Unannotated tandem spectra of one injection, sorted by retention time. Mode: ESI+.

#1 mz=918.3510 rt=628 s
strong (>30%): 613.887 918.343 614.896 612.882
medium (5-30%): 611.905
weak (<5%): 615.514 615.894

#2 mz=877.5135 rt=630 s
strong (>30%): 577.510 578.516 603.523 579.523 604.527 576.505 602.520 580.526
medium (5-30%): 860.765 575.497 601.513 605.540 606.543
weak (<5%): 859.767 874.972

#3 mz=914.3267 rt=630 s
strong (>30%): 914.322 610.872 609.865 611.878
medium (5-30%): 612.885 613.889 608.858
weak (<5%): 895.863

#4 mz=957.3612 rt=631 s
strong (>30%): 957.360
medium (5-30%): 100.112 59.063
weak (<5%): 101.116 954.765 83.089

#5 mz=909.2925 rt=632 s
strong (>30%): 909.288 905.748
medium (5-30%): 605.838 604.834 607.848 606.851 608.862 609.860 625.509
weak (<5%): 599.483 611.869 624.499 603.531 623.518 610.876 902.818 891.764 905.807 627.530 577.527 906.367 606.890 603.830 278.286 623.491 601.529

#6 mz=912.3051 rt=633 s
strong (>30%): 912.311
medium (5-30%): 608.854 591.531 609.862 607.852 610.868 611.880 894.856 612.876
weak (<5%): 625.516 895.765 613.514 614.625 613.883 287.235 606.848 264.268 627.527 565.514 611.498 589.521

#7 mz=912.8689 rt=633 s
strong (>30%): 591.532 894.860
medium (5-30%): 895.767 625.515 613.515 614.617 264.267 630.614 287.236 632.630 627.533 608.859 609.864 611.500 610.868 269.227 565.515 615.534 611.877 639.531 203.181
weak (<5%): 339.287 327.291 589.517 599.503

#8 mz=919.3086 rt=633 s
strong (>30%): 614.894 613.891
medium (5-30%): 615.895
weak (<5%): 612.884

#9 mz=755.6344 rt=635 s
strong (>30%): 59.063 482.381
medium (5-30%): 482.400 697.580 696.551 720.501 369.346

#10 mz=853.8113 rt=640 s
strong (>30%): 579.526 580.527 553.510 578.519 554.511 552.503
medium (5-30%): 551.500 577.520
weak (<5%): 608.565

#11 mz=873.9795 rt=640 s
strong (>30%): 576.504 600.503 575.503
medium (5-30%): 856.734 599.496 574.490 602.520 601.522 573.486 578.523 577.518 574.580 856.781
weak (<5%): 856.837 579.547 577.371

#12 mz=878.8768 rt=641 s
strong (>30%): 579.522 578.518 605.538 604.535 577.514 603.533
medium (5-30%): 576.506 581.539 580.535 861.779 575.502
weak (<5%): 607.555 875.987 265.253

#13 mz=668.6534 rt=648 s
strong (>30%): 370.355 371.358 369.351

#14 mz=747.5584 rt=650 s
strong (>30%): 747.560 369.349
medium (5-30%): 319.196 379.211 161.135 184.071
weak (<5%): 337.210 367.333 321.213 217.196 259.238 203.187 215.183 175.147 379.237 135.119 229.191 243.208 337.192 367.350

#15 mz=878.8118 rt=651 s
strong (>30%): 605.545 577.513 579.528 878.807
medium (5-30%): 551.501 861.785 875.997 607.556 265.253
weak (<5%): 239.237 579.090 581.112 578.525

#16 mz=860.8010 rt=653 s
strong (>30%): 563.536 587.536 561.519 575.500
medium (5-30%): 589.548 601.519 565.545 843.758 537.523 843.790 577.520 573.489 561.476 603.546 587.483
weak (<5%): 857.762

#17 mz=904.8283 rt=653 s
strong (>30%): 605.544 603.529 904.823 631.562 607.558 577.516
medium (5-30%): 887.802 607.159 901.928 265.253 575.501 606.585 579.532
weak (<5%): 606.951 341.305 339.289

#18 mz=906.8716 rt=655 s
strong (>30%): 607.556 605.542 606.552 604.536
medium (5-30%): 577.517 633.576 603.533 609.571 608.568 889.805 632.563
weak (<5%): 578.522 579.526

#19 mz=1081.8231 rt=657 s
strong (>30%): 1081.830 195.036
medium (5-30%): 371.361
weak (<5%): 369.347 116.968 1021.736

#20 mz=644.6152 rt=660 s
strong (>30%): 370.354 371.358 369.351
medium (5-30%): 644.620

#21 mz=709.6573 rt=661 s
strong (>30%): 709.653 59.064
weak (<5%): 691.732 410.397 133.085 692.397 594.542 177.115 594.516 89.063 691.558 195.034 618.967

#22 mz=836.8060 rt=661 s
strong (>30%): 563.536 836.797 537.520
medium (5-30%): 577.518 819.776 565.550 551.501

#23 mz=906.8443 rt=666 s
strong (>30%): 605.545 906.838 607.561
medium (5-30%): 633.578 577.516 579.530

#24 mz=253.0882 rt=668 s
strong (>30%): 195.036 116.969 59.064
medium (5-30%): 253.089 134.979

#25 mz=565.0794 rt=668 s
strong (>30%): 371.055
medium (5-30%): 195.036 329.007 565.083
weak (<5%): 310.999

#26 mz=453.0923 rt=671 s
strong (>30%): 259.064 453.097
medium (5-30%): 217.018

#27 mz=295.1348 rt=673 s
strong (>30%): 237.083 195.036 116.969
medium (5-30%): 134.979
weak (<5%): 295.138

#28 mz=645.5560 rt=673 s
strong (>30%): 645.561
medium (5-30%): 369.346 159.118 479.381 365.315 533.428 337.292 195.039
weak (<5%): 211.145 560.215 323.306 557.331 199.150 439.355 363.296 321.273 321.285 627.417 365.332 251.176 223.165 185.131 451.361 251.192 227.179 213.158 197.136

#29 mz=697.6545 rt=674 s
strong (>30%): 697.652 398.382 397.383
medium (5-30%): 59.064 582.529 580.545 582.557 680.446 370.345 695.329 680.501 329.236 328.225 638.156 582.588 580.525
weak (<5%): 397.405 679.430 371.370 369.350 293.282

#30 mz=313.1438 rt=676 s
strong (>30%): 149.024 91.056
medium (5-30%): 313.144 205.086 296.188 59.062 269.034 284.091 226.986 187.033
weak (<5%): 217.017 295.094 296.153

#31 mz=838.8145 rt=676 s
strong (>30%): 565.552 838.804
medium (5-30%): 537.519 821.791 579.532 551.499
weak (<5%): 593.580 761.504

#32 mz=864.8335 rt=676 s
strong (>30%): 591.568 864.821 565.552
medium (5-30%): 563.538 577.519 847.805 593.582 579.534
weak (<5%): 605.546

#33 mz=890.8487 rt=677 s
strong (>30%): 591.566 617.581 593.583
medium (5-30%): 589.553 873.828 603.532 619.600 645.611 575.498 605.549
weak (<5%): 577.517

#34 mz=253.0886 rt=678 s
strong (>30%): 195.037 116.969 59.063
medium (5-30%): 253.087 134.979

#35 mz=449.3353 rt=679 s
strong (>30%): 449.341 59.063 195.036
medium (5-30%): 329.018 116.968 217.014 414.347 177.091 387.099 255.021 196.037 254.090 238.991 255.098
weak (<5%): 386.354 232.992 364.051 104.994 253.086 404.991 390.064 388.922 386.338

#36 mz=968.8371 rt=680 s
strong (>30%): 671.628 669.616 951.864
medium (5-30%): 601.519

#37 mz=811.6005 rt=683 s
strong (>30%): 369.350 751.595 184.073
medium (5-30%): 383.246 552.517 769.594 538.484 751.483 751.639 552.491 323.225 551.497 185.075 161.137 524.474
weak (<5%): 537.489 537.466 247.238 538.506 794.651 287.274

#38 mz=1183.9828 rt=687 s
strong (>30%): 1183.992 429.370
medium (5-30%): 445.367

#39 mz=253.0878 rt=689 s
strong (>30%): 195.036 116.969 59.063
medium (5-30%): 253.089 134.979

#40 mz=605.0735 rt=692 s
strong (>30%): 217.018 411.044
medium (5-30%): 605.075

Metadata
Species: Homo sapiens
Study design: Plasma from patients with treatment-resistant depression undergoing electroconvulsive therapy was profiled by untargeted LC-MS. Samples were taken before the first ECT treatment and about 3 weeks later, before the tenth treatment, to look for biomarkers of treatment response.
This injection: time: about 3 weeks, before tenth ECT; clinical group: treatment-resistant depression; treatment: electroconvulsive therapy; method: QTOF positive mode; material: blood plasma
Dataset: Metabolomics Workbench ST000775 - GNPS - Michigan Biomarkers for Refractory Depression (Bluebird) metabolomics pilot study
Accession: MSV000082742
